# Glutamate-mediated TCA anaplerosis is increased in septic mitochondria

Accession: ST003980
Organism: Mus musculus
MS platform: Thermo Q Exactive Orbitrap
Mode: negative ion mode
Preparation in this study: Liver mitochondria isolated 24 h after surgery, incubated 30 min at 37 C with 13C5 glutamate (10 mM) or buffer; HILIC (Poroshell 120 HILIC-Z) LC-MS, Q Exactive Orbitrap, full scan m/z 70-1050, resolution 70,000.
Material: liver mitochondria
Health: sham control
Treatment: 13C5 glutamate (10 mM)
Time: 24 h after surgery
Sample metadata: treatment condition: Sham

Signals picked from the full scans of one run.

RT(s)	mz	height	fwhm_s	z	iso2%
1687	626.429	9.4e5	4	1	10
1687	284.224	2.8e5	20	-	-
1687	431.222	1.4e6	6	1	32
1687	531.335	4.7e5	6	1	-
1687	555.356	4.4e5	7	1	-
1687	622.398	3.0e5	7	1	-
1687	356.245	2.8e5	6	-	-
1688	477.249	1.0e6	6	1	-
1688	280.193	8.4e5	8	1	-
1688	499.293	3.5e5	5	1	-
1689	277.146	7.1e5	5	1	-
1689	315.266	1.2e6	10	1	-
1689	290.177	4.8e5	6	1	-
1690	337.287	2.6e6	10	1	-
1690	206.156	1.0e6	8	1	-
1690	365.246	4.0e5	8	1	-
1690	285.118	2.1e5	6	-	-
1691	365.269	1.5e6	84	-	-
1691	241.073	2.9e5	4	-	-
1691	233.156	2.7e5	8	-	-
1691	393.230	4.5e6	6	1	-
1692	193.124	6.4e5	8	-	-
1692	366.272	3.3e5	87	-	-
1692	143.072	2.5e5	8	-	-
1693	242.141	4.4e5	6	1	-
1694	501.324	1.0e6	9	1	7
1695	297.219	7.0e5	8	1	-
1695	357.313	3.4e5	12	1	-
1695	281.224	3.2e5	9	-	-
1696	392.294	3.0e5	55	-	-
1697	381.277	1.4e6	5	1	-
1697	499.308	7.3e5	6	1	-
1697	668.527	3.0e5	5	1	-
1698	359.185	2.4e6	6	1	-
1698	215.166	9.8e5	6	1	-
1698	171.140	7.9e5	9	1	-
1698	299.164	7.8e5	6	1	-
1698	275.166	7.5e5	6	1	17
1698	381.167	6.1e5	6	1	-
1698	241.182	5.7e5	9	-	-
1698	577.353	3.0e5	4	-	-
1698	798.528	2.6e5	5	1	-
1698	312.267	2.3e5	9	-	-
1699	326.307	4.5e6	8	1	2
1699	231.176	2.1e5	6	-	-
1699	271.193	6.3e5	6	1	-
1699	408.311	2.8e5	8	1	-
1702	351.266	5.1e5	13	1	-
1702	224.166	4.6e5	8	-	-
1702	269.132	4.1e5	5	-	-
1702	352.251	2.2e5	10	-	-
1703	87.045	5.0e6	9	-	-
1703	210.151	4.3e6	33	-	-
1703	279.245	4.7e5	8	1	-
1704	491.349	1.1e6	6	1	-
1704	192.140	8.6e5	8	1	-
1704	337.251	3.0e5	7	-	-
1704	243.197	2.6e5	6	-	-
1705	256.229	4.3e6	7	1	-
1705	172.135	1.1e6	7	1	-
1705	170.119	4.1e5	10	-	-
1705	358.261	3.9e5	7	1	-
1705	254.214	2.6e5	11	-	-
1705	272.224	4.0e6	8	1	-
1705	401.340	3.6e5	14	1	-
1705	212.166	2.5e5	16	-	-
1705	224.130	2.1e5	9	-	-
1705	279.209	2.0e5	12	-	-
1705	182.156	2.0e5	10	-	-
1705	335.271	2.0e5	19	-	-
1706	285.127	1.6e6	6	1	-
1706	329.250	8.1e5	163	1	-
1706	364.212	6.6e5	5	1	-
1706	226.182	3.6e5	7	-	-
1706	308.201	2.7e5	7	-	-
1706	463.319	2.2e5	8	-	-
1707	277.146	9.3e5	5	1	-
1709	497.169	1.2e6	13	1	-
1709	239.166	8.2e5	6	1	-
1709	285.272	4.7e5	104	-	-
1709	249.154	4.4e5	18	-	-
1709	248.081	1.1e6	14	-	-
1709	208.099	5.0e5	5	-	-
1709	220.084	4.4e5	10	-	-
1709	359.256	2.0e5	8	-	-
1710	255.241	8.0e5	9	-	-
1711	368.265	4.0e5	6	-	-
1711	267.115	3.3e5	8	-	-
1712	445.201	9.8e5	5	1	-
1712	288.219	3.8e5	6	-	-
1713	419.241	1.6e6	35	1	-
1713	457.403	7.0e5	47	-	-
1713	641.420	3.3e5	6	1	-
1714	441.335	3.7e5	6	1	-
1714	255.162	2.7e5	5	-	-
1714	256.244	2.0e5	5	-	-
1716	255.227	1.6e6	10	-	-
1716	255.225	6.5e5	9	-	-
1716	311.308	4.3e5	7	1	-
1716	491.349	4.0e5	7	-	-
